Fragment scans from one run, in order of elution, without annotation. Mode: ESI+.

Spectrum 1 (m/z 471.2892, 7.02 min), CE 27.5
(66.0140 1.000)|(97.0061 0.288)|(80.9486 0.257)|(90.9773 0.253)|(82.9455 0.202)|(97.0092 0.180)|(216.9233 0.173)|(66.0160 0.132)|(208.8927 0.112)|(330.1745 0.097)|(106.1313 0.096)|(352.8137 0.094)|(254.1475 0.091)|(58.0459 0.088)

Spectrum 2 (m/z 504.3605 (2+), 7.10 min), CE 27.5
(347.1774 1.000)|(403.2404 0.543)|(97.0067 0.337)|(232.9084 0.315)|(300.8957 0.298)|(459.3035 0.236)|(463.2972 0.199)|(407.2351 0.181)|(96.9223 0.121)|(164.9208 0.109)|(392.2060 0.097)|(232.8976 0.086)|(291.1147 0.077)|(229.3529 0.066)

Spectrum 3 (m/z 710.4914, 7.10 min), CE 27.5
(647.4237 1.000)|(591.3611 0.694)|(535.2984 0.325)|(479.2354 0.045)|(71.9361 0.042)|(97.0059 0.036)|(647.3683 0.027)|(591.4094 0.025)|(71.9339 0.024)|(97.0093 0.020)|(647.4673 0.014)|(423.1727 0.013)|(552.0747 0.012)|(668.0509 0.011)

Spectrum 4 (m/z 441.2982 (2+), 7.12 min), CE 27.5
(441.2982 1.000)|(66.0157 0.274)|(90.9773 0.099)|(97.0074 0.078)|(158.9644 0.053)|(334.7272 0.046)|(102.0919 0.037)|(226.9519 0.032)|(608.5541 0.027)|(482.3245 0.026)|(476.1913 0.026)|(489.0176 0.026)|(100.8599 0.025)|(799.8535 0.025)

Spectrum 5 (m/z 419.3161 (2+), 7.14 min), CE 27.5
(71.0864 1.000)|(149.0237 0.767)|(85.1019 0.516)|(66.3282 0.156)|(191.0708 0.130)|(209.0813 0.128)|(167.0343 0.115)|(66.3262 0.106)|(97.0067 0.088)|(80.9486 0.062)|(127.1485 0.056)|(164.9210 0.054)|(90.9772 0.051)|(96.0644 0.043)

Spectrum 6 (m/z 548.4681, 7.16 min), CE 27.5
(102.1283 1.000)|(66.0606 0.351)|(226.9519 0.137)|(216.9234 0.115)|(218.9204 0.112)|(97.0057 0.071)|(90.9773 0.067)|(97.0089 0.064)|(447.2681 0.063)|(66.0622 0.055)|(158.9642 0.051)|(391.2032 0.041)|(80.9487 0.041)|(149.0600 0.037)

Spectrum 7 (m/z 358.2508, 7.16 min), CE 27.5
(91.0549 1.000)|(164.9210 0.666)|(149.0235 0.609)|(215.0840 0.551)|(97.0085 0.388)|(222.8795 0.372)|(275.1412 0.308)|(159.0209 0.192)|(96.9225 0.172)|(224.0351 0.140)|(209.0808 0.137)|(312.7005 0.129)|(66.0356 0.120)|(68.0089 0.120)

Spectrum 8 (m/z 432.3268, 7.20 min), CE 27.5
(432.3270 1.000)|(66.0148 0.111)|(90.9773 0.091)|(97.0070 0.041)|(306.8522 0.039)|(158.9645 0.032)|(133.0863 0.030)|(89.0603 0.025)|(82.9456 0.025)|(80.9485 0.021)|(66.0130 0.020)|(226.9516 0.019)|(361.2399 0.016)|(248.9451 0.012)

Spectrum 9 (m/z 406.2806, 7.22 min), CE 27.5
(360.3239 1.000)|(164.9208 0.915)|(97.0057 0.874)|(185.0811 0.756)|(97.0088 0.743)|(102.0918 0.604)|(80.9486 0.599)|(222.8804 0.563)|(90.9775 0.507)|(304.8653 0.444)|(82.9457 0.430)|(248.2174 0.394)|(290.9321 0.393)|(316.1350 0.381)

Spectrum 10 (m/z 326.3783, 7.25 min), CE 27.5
(326.3786 1.000)|(98.9847 0.302)|(159.0420 0.074)|(174.9925 0.066)|(59.0499 0.035)|(97.0058 0.024)|(97.0090 0.017)|(117.0912 0.017)|(80.9486 0.015)|(186.1852 0.015)|(89.0603 0.013)|(164.9207 0.011)|(235.0502 0.011)|(141.0311 0.010)

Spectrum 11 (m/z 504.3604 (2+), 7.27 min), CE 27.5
(347.1776 1.000)|(232.9084 0.522)|(300.8955 0.515)|(403.2402 0.450)|(407.2359 0.356)|(463.2981 0.265)|(97.0075 0.233)|(164.9210 0.218)|(459.3037 0.170)|(232.8978 0.125)|(96.9224 0.110)|(818.3552 0.082)|(391.2051 0.082)|(392.2071 0.081)

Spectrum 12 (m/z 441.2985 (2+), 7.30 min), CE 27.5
(441.2983 1.000)|(90.9773 0.200)|(66.4195 0.190)|(158.9644 0.122)|(66.4174 0.109)|(315.1573 0.099)|(97.0084 0.084)|(102.0920 0.046)|(123.1173 0.045)|(104.7641 0.040)|(598.3267 0.039)|(753.2556 0.036)|(135.2235 0.035)|(122.5331 0.035)

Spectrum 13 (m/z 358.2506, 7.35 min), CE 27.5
(66.0087 1.000)|(91.0549 0.549)|(164.9210 0.539)|(215.0833 0.473)|(222.8798 0.287)|(97.0081 0.284)|(149.0238 0.252)|(275.1406 0.158)|(232.9088 0.099)|(57.9740 0.090)|(90.9774 0.086)|(188.8973 0.081)|(82.9838 0.074)|(109.0757 0.073)

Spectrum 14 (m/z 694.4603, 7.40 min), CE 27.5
(226.9520 1.000)|(537.2771 0.873)|(218.9203 0.480)|(97.0063 0.339)|(481.2149 0.310)|(611.1783 0.159)|(629.0939 0.150)|(217.8890 0.146)|(437.2055 0.143)|(420.7392 0.142)|(468.7542 0.142)|(120.9799 0.140)|(158.9647 0.136)|(257.1266 0.136)

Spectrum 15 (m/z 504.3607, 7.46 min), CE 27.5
(347.1771 1.000)|(232.9083 0.713)|(300.8959 0.379)|(403.2411 0.361)|(407.2356 0.290)|(96.9225 0.247)|(97.0087 0.189)|(291.1154 0.184)|(97.0060 0.143)|(232.8977 0.138)|(463.2982 0.122)|(281.0482 0.110)|(164.9209 0.107)|(331.8963 0.097)

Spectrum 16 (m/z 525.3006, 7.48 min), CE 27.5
(525.3013 1.000)|(97.0078 0.029)|(102.1316 0.011)|(390.0904 0.010)|(378.2989 0.010)|(311.8965 0.010)|(51.9916 0.010)|(444.5454 0.010)|(358.8152 0.010)|(144.9725 0.010)|(51.0153 0.009)|(103.9769 0.009)|(120.0097 0.008)

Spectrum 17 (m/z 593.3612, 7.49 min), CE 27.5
(536.2906 1.000)|(537.2990 0.659)|(97.0087 0.090)|(97.0060 0.081)|(536.2522 0.079)|(484.4357 0.048)|(413.7478 0.048)|(380.1674 0.047)|(526.8143 0.046)|(593.3644 0.046)|(246.1760 0.043)|(189.1871 0.042)|(79.0510 0.039)|(174.1480 0.039)

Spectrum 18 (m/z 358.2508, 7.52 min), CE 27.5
(91.0549 1.000)|(66.0141 0.721)|(215.0838 0.669)|(164.9211 0.584)|(149.0236 0.501)|(66.0161 0.443)|(222.8797 0.428)|(275.1410 0.323)|(97.0058 0.209)|(97.0090 0.201)|(159.0210 0.157)|(90.9773 0.119)|(327.0753 0.112)|(96.9224 0.111)

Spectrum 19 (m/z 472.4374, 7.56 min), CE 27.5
(97.0066 1.000)|(80.9486 0.646)|(278.8941 0.326)|(82.9456 0.308)|(268.0232 0.305)|(90.9771 0.291)|(232.9533 0.250)|(286.1144 0.237)|(129.9672 0.230)|(424.9851 0.229)|(173.0536 0.222)|(58.9627 0.208)

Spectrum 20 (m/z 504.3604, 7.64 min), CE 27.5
(347.1775 1.000)|(232.9081 0.902)|(403.2403 0.469)|(300.8966 0.344)|(97.0073 0.317)|(407.2356 0.307)|(291.1148 0.188)|(232.8976 0.183)|(164.9208 0.176)|(96.9224 0.171)|(128.9540 0.137)|(351.2681 0.111)|(91.9281 0.099)|(208.9953 0.098)

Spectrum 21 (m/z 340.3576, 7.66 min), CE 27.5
(340.3580 1.000)|(164.9210 0.066)|(97.0078 0.047)|(90.9772 0.047)|(74.0972 0.042)|(222.8797 0.021)|(123.0492 0.020)|(282.1641 0.019)|(128.9540 0.019)|(113.0767 0.018)|(230.1986 0.017)|(158.9640 0.017)|(78.0701 0.016)|(155.1431 0.015)

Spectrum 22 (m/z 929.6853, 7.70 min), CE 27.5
(483.3456 1.000)|(469.3297 0.845)|(65.8862 0.246)|(329.1728 0.135)|(97.0072 0.073)|(90.9772 0.036)|(483.3097 0.034)|(717.5763 0.025)|(189.0164 0.024)|(510.3551 0.022)|(515.7460 0.021)|(893.7766 0.019)|(310.7956 0.019)|(229.8787 0.019)

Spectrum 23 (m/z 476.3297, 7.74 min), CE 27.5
(347.1776 1.000)|(66.0622 0.372)|(403.2409 0.246)|(407.2353 0.243)|(291.1149 0.198)|(97.0067 0.105)|(463.2977 0.098)|(66.0604 0.087)|(89.0603 0.082)|(222.8790 0.074)|(224.8773 0.063)|(128.9539 0.052)|(133.0861 0.051)|(90.9773 0.047)

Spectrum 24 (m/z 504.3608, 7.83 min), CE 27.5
(347.1776 1.000)|(232.9085 0.722)|(403.2409 0.292)|(300.8961 0.284)|(164.9209 0.265)|(463.2975 0.227)|(97.0061 0.190)|(407.2359 0.132)|(96.9222 0.118)|(311.6732 0.118)|(291.1152 0.114)|(113.9523 0.109)|(111.0869 0.102)|(444.1465 0.101)

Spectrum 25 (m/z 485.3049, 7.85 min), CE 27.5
(164.9211 1.000)|(97.0087 0.739)|(102.0920 0.625)|(97.0059 0.542)|(331.1790 0.477)|(80.9486 0.468)|(418.9721 0.445)|(311.6754 0.390)|(242.9373 0.346)|(331.2468 0.344)|(72.0872 0.342)|(290.3242 0.328)|(173.0643 0.324)|(57.0738 0.306)

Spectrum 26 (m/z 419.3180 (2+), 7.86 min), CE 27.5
(71.0864 1.000)|(120.9959 0.568)|(85.1019 0.449)|(149.0235 0.370)|(66.3269 0.325)|(149.0276 0.248)|(97.0083 0.130)|(102.9854 0.126)|(164.9207 0.115)|(209.0812 0.112)|(163.0425 0.102)|(66.3289 0.088)|(167.0342 0.083)|(191.0704 0.069)

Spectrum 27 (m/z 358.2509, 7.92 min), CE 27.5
(91.0549 1.000)|(215.0837 0.721)|(164.9210 0.684)|(149.0235 0.384)|(97.0061 0.362)|(222.8797 0.224)|(275.1413 0.201)|(176.0195 0.161)|(96.9223 0.159)|(232.9084 0.125)|(159.0202 0.121)|(56.9632 0.101)|(73.0700 0.091)|(154.0196 0.085)

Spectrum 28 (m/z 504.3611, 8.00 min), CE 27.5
(347.1777 1.000)|(232.9081 0.921)|(300.8956 0.459)|(97.0079 0.359)|(96.9224 0.278)|(407.2351 0.271)|(291.1149 0.203)|(403.2399 0.199)|(232.8976 0.165)|(164.9209 0.143)|(463.2986 0.119)|(498.9958 0.105)|(68.8825 0.091)|(143.0360 0.086)

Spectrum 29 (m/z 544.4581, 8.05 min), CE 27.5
(97.0063 1.000)|(272.9449 0.604)|(539.3987 0.583)|(507.4147 0.557)|(222.8789 0.550)|(414.1791 0.535)|(476.0859 0.513)|(309.9716 0.504)|(241.2248 0.493)|(312.0181 0.490)|(164.1799 0.473)|(80.0301 0.471)|(168.1980 0.454)|(178.0923 0.436)

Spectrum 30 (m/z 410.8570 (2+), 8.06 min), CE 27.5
(216.9231 1.000)|(80.9486 0.937)|(90.9773 0.468)|(66.3848 0.320)|(327.0790 0.310)|(206.8940 0.266)|(369.1263 0.257)|(158.9646 0.233)|(226.9521 0.205)|(97.0084 0.091)|(343.1318 0.068)|(148.9359 0.061)|(427.1400 0.049)|(700.6138 0.048)

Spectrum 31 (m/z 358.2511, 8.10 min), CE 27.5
(91.0550 1.000)|(215.0839 0.740)|(164.9213 0.688)|(149.0235 0.415)|(222.8797 0.408)|(97.0069 0.401)|(275.1411 0.203)|(91.0574 0.198)|(152.8459 0.137)|(96.9224 0.137)|(159.0208 0.135)|(232.9078 0.134)|(137.8526 0.134)|(127.1113 0.127)

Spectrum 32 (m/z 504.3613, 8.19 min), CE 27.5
(347.1775 1.000)|(232.9087 0.645)|(97.0078 0.598)|(403.2403 0.383)|(407.2336 0.272)|(164.9210 0.264)|(96.9225 0.162)|(300.8962 0.149)|(463.2967 0.133)|(51.0348 0.122)|(453.8536 0.119)|(465.1506 0.118)|(59.0120 0.104)

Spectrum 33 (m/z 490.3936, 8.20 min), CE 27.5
(218.9199 1.000)|(90.9774 1.000)|(158.9644 0.883)|(82.9457 0.874)|(97.0067 0.776)|(226.9519 0.707)|(383.0171 0.164)|(372.0862 0.152)|(347.1777 0.147)|(210.7729 0.138)|(147.8547 0.129)|(87.0818 0.128)|(60.9177 0.126)

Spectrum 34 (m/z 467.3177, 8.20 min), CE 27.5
(467.3175 1.000)|(97.0087 0.133)|(80.9486 0.112)|(97.0054 0.090)|(90.9773 0.078)|(413.9184 0.044)|(305.1085 0.043)|(399.0354 0.042)|(442.1017 0.041)|(139.0507 0.040)|(263.0091 0.040)|(117.9811 0.038)|(89.9653 0.038)|(51.9240 0.037)

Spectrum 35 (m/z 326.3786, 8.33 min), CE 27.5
(326.3787 1.000)|(98.9848 0.356)|(159.0421 0.087)|(174.9922 0.063)|(97.0072 0.054)|(59.0500 0.032)|(117.0913 0.018)|(116.9954 0.015)|(82.9456 0.014)|(80.9484 0.014)|(233.0366 0.013)|(88.0764 0.012)|(186.2218 0.011)|(305.0345 0.009)

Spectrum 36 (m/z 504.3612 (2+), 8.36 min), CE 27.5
(347.1777 1.000)|(300.8957 0.947)|(232.9085 0.911)|(403.2407 0.891)|(97.0076 0.453)|(407.2355 0.343)|(232.8969 0.333)|(96.9224 0.308)|(463.2972 0.237)|(368.8827 0.193)|(106.9513 0.154)|(627.5958 0.152)|(164.9208 0.152)|(519.3616 0.126)

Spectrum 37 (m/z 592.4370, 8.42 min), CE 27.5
(341.2118 1.000)|(97.0084 0.085)|(401.2699 0.075)|(539.0972 0.036)|(385.4738 0.036)|(389.3031 0.034)|(430.1302 0.033)|(294.2546 0.032)|(79.9413 0.030)|(103.8799 0.029)|(137.1714 0.029)

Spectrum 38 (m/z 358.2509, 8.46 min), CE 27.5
(91.0549 1.000)|(215.0833 0.740)|(164.9210 0.615)|(97.0069 0.584)|(149.0236 0.554)|(222.8791 0.383)|(275.1411 0.197)|(159.0210 0.183)|(209.0811 0.155)|(96.9222 0.149)|(253.9240 0.132)|(128.8769 0.129)|(352.9010 0.116)|(147.8903 0.111)

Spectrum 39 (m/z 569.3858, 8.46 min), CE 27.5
(569.3876 1.000)|(65.9808 0.303)|(513.3370 0.174)|(97.0075 0.105)|(511.3207 0.081)|(457.2729 0.050)|(365.9768 0.038)|(161.0964 0.035)|(90.9773 0.034)|(392.1091 0.033)|(193.0394 0.032)|(469.1576 0.032)|(144.9838 0.032)|(138.9517 0.030)

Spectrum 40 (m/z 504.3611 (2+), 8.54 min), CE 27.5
(347.1778 1.000)|(232.9084 0.877)|(300.8961 0.801)|(403.2410 0.658)|(97.0067 0.487)|(232.8972 0.269)|(407.2350 0.258)|(463.2979 0.222)|(96.9223 0.197)|(164.9210 0.177)|(459.3014 0.151)|(844.2999 0.130)|(691.2229 0.107)|(80.9485 0.107)

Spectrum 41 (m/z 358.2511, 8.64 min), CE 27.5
(91.0549 1.000)|(164.9208 0.866)|(215.0836 0.629)|(222.8790 0.555)|(149.0236 0.465)|(97.0060 0.421)|(275.1411 0.254)|(97.0094 0.194)|(96.9224 0.180)|(232.9083 0.164)|(271.1467 0.128)|(159.0213 0.125)|(137.0963 0.115)|(123.0329 0.111)

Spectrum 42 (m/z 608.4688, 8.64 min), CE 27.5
(506.3643 1.000)|(460.3216 0.452)|(548.4113 0.343)|(488.3532 0.235)|(580.4369 0.100)|(97.0087 0.083)|(562.4252 0.081)|(218.9201 0.054)|(506.3292 0.053)|(97.0053 0.051)|(462.3383 0.044)|(57.0707 0.040)|(575.6249 0.039)|(148.9531 0.037)

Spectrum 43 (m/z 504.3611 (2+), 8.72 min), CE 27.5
(347.1781 1.000)|(232.9083 0.871)|(300.8958 0.664)|(97.0070 0.494)|(403.2413 0.476)|(407.2364 0.327)|(96.9224 0.247)|(164.9210 0.235)|(232.8971 0.201)|(463.2971 0.152)|(459.3041 0.144)|(128.9537 0.130)|(894.5736 0.116)|(731.4095 0.105)

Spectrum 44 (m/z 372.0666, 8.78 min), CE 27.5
(82.9455 1.000)|(129.0550 0.924)|(147.0654 0.831)|(174.9926 0.778)|(97.0089 0.666)|(98.9846 0.656)|(107.9675 0.513)|(251.0009 0.504)|(101.0604 0.450)|(171.1020 0.450)|(111.0449 0.422)|(71.0863 0.419)|(287.8126 0.370)|(148.0687 0.365)

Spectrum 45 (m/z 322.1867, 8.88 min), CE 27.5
(97.0080 1.000)|(80.9486 0.701)|(187.0969 0.574)|(147.9985 0.549)|(157.0502 0.542)|(89.0604 0.540)|(128.9540 0.490)|(299.0620 0.438)|(209.8454 0.384)|(194.0618 0.366)|(213.2125 0.359)|(130.8539 0.333)|(95.9610 0.325)|(87.8955 0.322)

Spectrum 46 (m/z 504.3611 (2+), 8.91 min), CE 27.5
(347.1773 1.000)|(232.9086 0.611)|(403.2400 0.486)|(300.8958 0.428)|(407.2355 0.257)|(97.0076 0.244)|(463.2981 0.224)|(232.8976 0.168)|(459.3011 0.161)|(89.0604 0.128)|(164.9210 0.126)|(96.9224 0.121)|(151.0969 0.112)|(785.4681 0.100)

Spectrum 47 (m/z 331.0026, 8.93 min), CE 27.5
(98.9848 1.000)|(159.0421 0.197)|(80.9486 0.101)|(176.9895 0.097)|(97.0079 0.069)|(174.9925 0.069)|(215.0839 0.050)|(116.9952 0.042)|(216.0870 0.032)|(90.9774 0.029)|(306.1133 0.022)|(135.0342 0.022)|(178.9955 0.022)|(61.9467 0.020)

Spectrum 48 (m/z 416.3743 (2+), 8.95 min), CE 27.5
(66.3888 1.000)|(222.8795 0.661)|(164.9210 0.411)|(66.3869 0.292)|(97.0082 0.281)|(280.8376 0.268)|(220.9353 0.208)|(90.9774 0.206)|(96.9224 0.184)|(88.1128 0.179)|(232.9084 0.164)|(228.1735 0.158)|(349.3688 0.158)|(153.6927 0.154)

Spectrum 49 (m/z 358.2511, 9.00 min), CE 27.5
(164.9209 1.000)|(91.0549 0.994)|(215.0832 0.711)|(149.0238 0.413)|(97.0057 0.242)|(97.0089 0.219)|(275.1411 0.184)|(96.9224 0.181)|(271.1466 0.176)|(222.8798 0.164)|(159.0211 0.162)|(232.0815 0.139)|(313.7189 0.129)|(327.0787 0.126)

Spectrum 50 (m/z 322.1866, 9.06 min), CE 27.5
(97.0087 1.000)|(128.9539 0.972)|(97.0060 0.877)|(187.0969 0.645)|(302.9349 0.580)|(164.9210 0.537)|(299.0626 0.509)|(135.9056 0.505)|(131.1739 0.483)|(196.7688 0.468)|(272.9564 0.463)|(119.0498 0.441)

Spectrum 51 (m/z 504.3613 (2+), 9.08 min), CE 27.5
(151.0968 1.000)|(300.8963 0.737)|(347.1775 0.648)|(403.2409 0.584)|(232.9084 0.569)|(97.0084 0.357)|(96.9223 0.283)|(407.2347 0.251)|(89.0604 0.248)|(232.8971 0.246)|(164.9209 0.189)|(463.2966 0.158)|(519.3586 0.127)|(133.0862 0.125)

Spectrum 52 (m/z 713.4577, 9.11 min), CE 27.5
(713.4579 1.000)|(97.0080 0.046)|(97.0051 0.018)|(109.9329 0.014)|(476.3756 0.014)|(475.0491 0.014)|(150.8507 0.013)|(84.0454 0.013)|(177.1189 0.012)|(112.9609 0.012)|(73.9024 0.012)

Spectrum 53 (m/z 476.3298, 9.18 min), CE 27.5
(347.1777 1.000)|(66.0612 0.402)|(403.2406 0.298)|(407.2363 0.259)|(291.1147 0.212)|(97.0067 0.152)|(89.0604 0.116)|(66.0593 0.109)|(90.9772 0.092)|(133.0863 0.078)|(463.2988 0.064)|(164.9209 0.054)|(128.9540 0.053)|(177.1120 0.052)

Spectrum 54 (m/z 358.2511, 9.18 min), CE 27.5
(65.9783 1.000)|(91.0548 0.787)|(164.9209 0.716)|(215.0836 0.544)|(149.0236 0.402)|(97.0065 0.367)|(275.1409 0.334)|(222.8792 0.217)|(65.9802 0.203)|(232.9086 0.159)|(97.0093 0.131)|(90.9774 0.096)|(239.9967 0.096)|(79.0765 0.089)

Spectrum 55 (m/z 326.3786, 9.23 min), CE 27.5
(326.3787 1.000)|(98.9848 0.347)|(159.0421 0.090)|(174.9924 0.068)|(97.0081 0.039)|(59.0501 0.038)|(235.0499 0.018)|(117.0914 0.017)|(80.9484 0.014)|(164.9205 0.012)|(57.0707 0.011)|(82.9456 0.011)|(88.0764 0.010)|(62.9826 0.009)

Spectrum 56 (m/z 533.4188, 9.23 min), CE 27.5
(533.4196 1.000)|(97.0080 0.141)|(472.7860 0.069)|(203.7828 0.056)|(257.1891 0.053)|(84.9356 0.046)

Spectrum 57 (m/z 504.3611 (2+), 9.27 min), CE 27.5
(151.0968 1.000)|(347.1780 0.841)|(232.9081 0.730)|(300.8960 0.693)|(403.2398 0.467)|(89.0604 0.371)|(97.0079 0.358)|(96.9225 0.233)|(459.3040 0.220)|(463.2976 0.210)|(407.2354 0.196)|(232.8976 0.163)|(164.9210 0.152)|(71.0864 0.138)

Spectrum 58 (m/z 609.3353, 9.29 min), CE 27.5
(609.3351 1.000)|(97.0064 0.446)|(105.0702 0.273)|(107.8958 0.178)|(438.2586 0.178)|(102.1004 0.146)|(112.9359 0.138)

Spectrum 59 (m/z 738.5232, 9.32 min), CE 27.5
(647.4236 1.000)|(591.3611 0.172)|(535.2976 0.064)|(71.9360 0.042)|(479.2369 0.040)|(97.0071 0.028)|(591.3173 0.012)|(647.4698 0.011)|(216.9230 0.010)|(158.9644 0.010)|(87.0810 0.010)

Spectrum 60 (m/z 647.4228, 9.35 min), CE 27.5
(647.4234 1.000)|(479.2358 0.045)|(71.9360 0.039)|(97.0073 0.038)|(423.1723 0.038)|(71.9338 0.019)|(535.2990 0.016)|(379.2998 0.011)|(341.3181 0.009)|(158.9646 0.008)|(270.7503 0.008)|(539.2897 0.007)|(195.0762 0.007)|(333.1558 0.007)

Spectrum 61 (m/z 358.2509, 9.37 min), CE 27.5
(91.0548 1.000)|(215.0834 0.858)|(164.9209 0.761)|(97.0083 0.733)|(149.0235 0.413)|(97.0050 0.295)|(222.8795 0.280)|(96.9224 0.256)|(275.1408 0.199)|(239.2890 0.158)|(229.0681 0.157)|(196.8455 0.143)|(237.8321 0.121)|(115.0151 0.119)

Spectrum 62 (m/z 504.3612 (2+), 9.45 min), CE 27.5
(347.1779 1.000)|(232.9084 0.909)|(300.8961 0.753)|(97.0070 0.569)|(403.2400 0.561)|(463.2972 0.353)|(96.9223 0.341)|(407.2350 0.303)|(299.0622 0.239)|(167.0561 0.238)|(416.0366 0.232)|(232.8977 0.229)|(209.1025 0.177)|(106.9511 0.173)

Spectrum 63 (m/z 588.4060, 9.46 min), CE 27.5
(515.3173 1.000)|(97.0063 0.719)|(57.0708 0.522)|(89.0605 0.457)|(97.0091 0.445)|(528.9880 0.412)|(233.1554 0.396)|(351.2312 0.383)|(112.0352 0.370)|(578.2731 0.365)|(125.8925 0.358)|(132.1244 0.348)|(60.9201 0.330)

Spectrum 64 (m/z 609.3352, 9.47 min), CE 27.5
(66.0885 1.000)|(97.0071 0.315)|(105.0705 0.130)|(599.9132 0.103)|(438.4859 0.103)|(357.1475 0.098)|(69.9928 0.087)|(164.0789 0.086)|(57.0772 0.085)|(223.2684 0.081)|(232.0121 0.079)

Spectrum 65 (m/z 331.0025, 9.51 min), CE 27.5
(98.9847 1.000)|(159.0420 0.216)|(80.9486 0.121)|(176.9896 0.112)|(174.9927 0.085)|(215.0835 0.055)|(97.0062 0.036)|(178.9026 0.028)|(176.9966 0.026)|(97.0089 0.025)|(140.0106 0.025)|(216.0869 0.025)|(116.9949 0.023)|(204.9132 0.022)

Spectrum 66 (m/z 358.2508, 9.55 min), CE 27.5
(65.9794 1.000)|(91.0549 0.744)|(149.0237 0.387)|(215.0836 0.369)|(164.9210 0.343)|(97.0082 0.314)|(222.8797 0.224)|(275.1408 0.219)|(96.9225 0.092)|(209.0810 0.090)|(151.9775 0.089)|(159.0207 0.087)|(307.7658 0.086)|(115.1162 0.083)

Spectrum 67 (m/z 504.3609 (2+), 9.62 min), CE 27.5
(347.1777 1.000)|(300.8955 0.796)|(232.9081 0.725)|(403.2392 0.376)|(463.2988 0.316)|(407.2356 0.220)|(96.9223 0.213)|(300.0622 0.207)|(232.8979 0.188)|(97.0089 0.172)|(97.0057 0.155)|(242.9254 0.154)|(299.0632 0.151)|(291.1148 0.145)

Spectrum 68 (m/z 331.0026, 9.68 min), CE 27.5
(98.9847 1.000)|(159.0421 0.177)|(80.9486 0.155)|(176.9895 0.098)|(97.0086 0.067)|(215.0832 0.050)|(174.9924 0.039)|(97.0053 0.039)|(216.0869 0.035)|(178.9024 0.031)|(237.0478 0.030)|(91.0550 0.027)|(204.9134 0.023)|(328.3718 0.021)

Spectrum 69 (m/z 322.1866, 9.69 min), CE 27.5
(97.0066 1.000)|(187.0970 0.779)|(157.0494 0.411)|(128.9536 0.361)|(80.9486 0.333)|(128.9164 0.325)|(173.1450 0.284)|(216.2520 0.271)|(284.8414 0.269)|(199.1700 0.254)|(72.0121 0.251)|(276.2031 0.248)|(202.8753 0.244)|(77.1080 0.241)

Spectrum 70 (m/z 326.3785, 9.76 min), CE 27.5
(326.3785 1.000)|(98.9847 0.361)|(159.0420 0.109)|(174.9926 0.069)|(97.0078 0.048)|(59.0500 0.018)|(80.9485 0.014)|(101.0968 0.013)|(183.1022 0.012)|(235.0509 0.010)|(228.8761 0.010)|(243.7946 0.009)|(143.9590 0.009)|(318.7205 0.008)

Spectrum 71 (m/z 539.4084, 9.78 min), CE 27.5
(539.4087 1.000)|(97.0078 0.129)|(300.0634 0.109)|(299.0623 0.106)|(169.0528 0.061)|(302.0594 0.059)|(59.9341 0.052)|(91.0580 0.047)|(205.2469 0.044)|(95.1141 0.042)|(468.3356 0.042)|(119.9570 0.041)|(535.5571 0.039)|(67.9668 0.038)

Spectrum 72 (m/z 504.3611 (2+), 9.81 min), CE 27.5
(347.1776 1.000)|(300.8958 0.800)|(232.9085 0.583)|(403.2409 0.524)|(232.8972 0.443)|(407.2360 0.287)|(96.9224 0.221)|(97.0064 0.191)|(106.9512 0.174)|(164.9209 0.172)|(459.3024 0.170)|(368.8832 0.139)|(957.3350 0.131)|(242.9269 0.131)

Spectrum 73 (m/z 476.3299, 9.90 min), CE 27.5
(347.1776 1.000)|(65.9796 0.484)|(403.2399 0.295)|(407.2350 0.240)|(291.1149 0.217)|(97.0068 0.150)|(463.2973 0.114)|(222.8793 0.067)|(128.9537 0.055)|(301.0301 0.037)|(67.0476 0.036)|(279.3244 0.036)

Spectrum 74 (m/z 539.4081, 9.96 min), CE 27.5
(539.4079 1.000)|(97.0064 0.099)|(301.0580 0.060)|(300.0618 0.053)|(59.9340 0.043)|(524.6644 0.043)|(303.9057 0.041)|(357.2033 0.041)|(80.9484 0.038)|(271.8921 0.035)|(309.2610 0.035)|(498.3733 0.035)|(116.1270 0.035)|(279.2336 0.034)

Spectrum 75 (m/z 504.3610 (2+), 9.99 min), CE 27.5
(300.8956 1.000)|(97.0075 0.851)|(232.9085 0.718)|(347.1777 0.583)|(232.8969 0.346)|(403.2401 0.312)|(96.9224 0.203)|(228.7662 0.172)|(407.2357 0.138)|(463.2992 0.131)|(459.3047 0.129)|(757.5103 0.109)|(835.3661 0.096)|(106.9513 0.092)

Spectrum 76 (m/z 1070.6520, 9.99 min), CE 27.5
(97.0086 1.000)|(90.9773 0.485)|(513.3011 0.444)|(226.9520 0.429)|(158.9643 0.363)|(97.0053 0.346)|(750.1407 0.313)|(782.4224 0.255)|(98.8971 0.238)|(109.9718 0.213)|(590.5593 0.207)|(447.5339 0.206)|(145.1924 0.197)|(89.8887 0.193)

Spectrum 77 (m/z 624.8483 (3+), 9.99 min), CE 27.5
(226.9520 1.000)|(216.9232 0.690)|(158.9643 0.183)|(352.8974 0.165)|(198.9572 0.051)|(362.9274 0.046)|(420.8864 0.042)|(1616.4604 0.027)|(284.9108 0.025)|(1762.7588 0.025)|(1250.6089 0.024)|(515.0767 0.023)|(1753.5726 0.023)|(574.8991 0.023)

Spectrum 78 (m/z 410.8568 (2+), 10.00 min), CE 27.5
(80.9486 1.000)|(216.9229 0.911)|(327.0783 0.432)|(90.9774 0.410)|(66.5602 0.337)|(369.1257 0.306)|(158.9643 0.237)|(206.8944 0.185)|(226.9520 0.129)|(97.0073 0.119)|(262.3522 0.055)|(391.3537 0.053)|(250.3926 0.051)|(702.8402 0.051)

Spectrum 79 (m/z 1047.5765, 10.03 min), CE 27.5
(535.2833 1.000)|(595.3420 0.149)|(97.0081 0.095)|(576.3077 0.044)|(1010.9494 0.038)|(90.9773 0.036)|(282.7408 0.034)|(158.9642 0.033)|(487.1638 0.032)|(486.9739 0.031)|(161.1918 0.028)|(275.3194 0.028)|(104.0532 0.027)|(265.2231 0.027)

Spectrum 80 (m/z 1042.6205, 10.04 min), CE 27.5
(513.3012 1.000)|(457.2372 0.189)|(226.9518 0.159)|(97.0057 0.074)|(90.9776 0.073)|(97.0092 0.069)|(362.9265 0.032)|(216.9226 0.027)|(779.0013 0.027)|(197.9980 0.026)|(80.9487 0.025)|(158.1460 0.025)|(499.6909 0.025)|(629.0784 0.025)

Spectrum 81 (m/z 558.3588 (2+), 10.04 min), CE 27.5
(226.9518 1.000)|(218.9205 0.650)|(216.9229 0.482)|(158.9642 0.466)|(97.0078 0.426)|(90.9771 0.265)|(89.0604 0.241)|(133.0861 0.216)|(1106.4064 0.190)|(803.5038 0.177)|(96.7724 0.171)|(771.3247 0.158)|(1018.8621 0.158)|(102.1173 0.143)

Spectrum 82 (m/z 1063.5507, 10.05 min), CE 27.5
(97.0070 1.000)|(90.9771 0.235)|(226.9525 0.163)|(158.9641 0.143)|(446.4576 0.107)|(936.0142 0.105)|(958.6081 0.105)|(916.6314 0.101)|(838.2953 0.100)|(183.1541 0.099)|(614.7114 0.094)|(216.9232 0.093)|(547.6455 0.092)|(351.7252 0.088)

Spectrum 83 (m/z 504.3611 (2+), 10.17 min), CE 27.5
(347.1774 1.000)|(300.8961 0.975)|(403.2407 0.835)|(232.9081 0.790)|(96.9223 0.387)|(97.0068 0.324)|(151.0967 0.311)|(232.8972 0.288)|(463.2986 0.269)|(164.9208 0.243)|(133.0862 0.206)|(89.0605 0.188)|(285.2619 0.157)|(403.2665 0.152)

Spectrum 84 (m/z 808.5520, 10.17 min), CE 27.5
(541.3688 1.000)|(233.1541 0.991)|(461.3064 0.632)|(559.3793 0.253)|(97.0069 0.250)|(216.9233 0.212)|(226.9519 0.165)|(485.3068 0.098)|(679.3997 0.093)|(264.9291 0.084)|(275.1642 0.082)|(90.9772 0.077)|(496.2973 0.072)|(158.9641 0.070)

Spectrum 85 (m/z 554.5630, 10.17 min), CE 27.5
(65.9019 1.000)|(254.2481 0.936)|(282.2795 0.871)|(271.2751 0.680)|(299.3064 0.644)|(253.2643 0.396)|(281.2956 0.387)|(97.0080 0.336)|(509.5042 0.280)|(65.9001 0.144)|(355.0717 0.113)|(223.0647 0.110)|(164.9206 0.106)|(90.9774 0.103)

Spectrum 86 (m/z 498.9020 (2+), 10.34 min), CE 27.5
(226.9519 1.000)|(158.9644 0.615)|(90.9773 0.359)|(105.0703 0.022)|(97.0066 0.021)|(128.9539 0.014)|(552.6451 0.014)|(164.9205 0.013)|(152.0053 0.013)|(183.2360 0.013)|(85.1019 0.013)|(527.3915 0.013)|(257.1355 0.012)|(517.9537 0.012)

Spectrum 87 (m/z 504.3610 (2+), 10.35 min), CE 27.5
(347.1778 1.000)|(232.9082 0.993)|(300.8957 0.907)|(151.0967 0.840)|(403.2409 0.695)|(89.0603 0.421)|(96.9223 0.402)|(459.3025 0.312)|(232.8980 0.258)|(463.2977 0.255)|(97.0057 0.252)|(97.0089 0.241)|(133.0863 0.240)|(504.3593 0.199)

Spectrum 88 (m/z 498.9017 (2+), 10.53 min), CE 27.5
(226.9518 1.000)|(158.9644 0.586)|(90.9772 0.325)|(105.0704 0.026)|(97.0082 0.024)|(80.9486 0.015)|(71.0864 0.015)|(519.1898 0.015)|(77.0789 0.015)|(89.0602 0.014)|(770.5054 0.013)|(767.0527 0.013)|(348.9746 0.012)|(362.1736 0.012)

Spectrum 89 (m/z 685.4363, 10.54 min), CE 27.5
(685.4371 1.000)|(97.0074 0.005)

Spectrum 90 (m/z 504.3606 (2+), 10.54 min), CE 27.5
(300.8955 1.000)|(232.9084 0.849)|(347.1785 0.760)|(403.2402 0.456)|(96.9223 0.389)|(151.0968 0.369)|(97.0072 0.361)|(232.8974 0.217)|(89.0603 0.176)|(463.2979 0.174)|(164.9207 0.161)|(492.8153 0.158)|(168.0719 0.146)|(348.9252 0.144)

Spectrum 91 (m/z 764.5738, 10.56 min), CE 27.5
(102.1283 1.000)|(60.0817 0.048)

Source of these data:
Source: Homo sapiens
Mass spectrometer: Thermo Q Exactive Orbitrap
Time: day 12
Treatment: adipogenic differentiation cocktail
Material: Adipocyte spheroids
Extract: hexane phase
Strain: TERT-hWA
Method: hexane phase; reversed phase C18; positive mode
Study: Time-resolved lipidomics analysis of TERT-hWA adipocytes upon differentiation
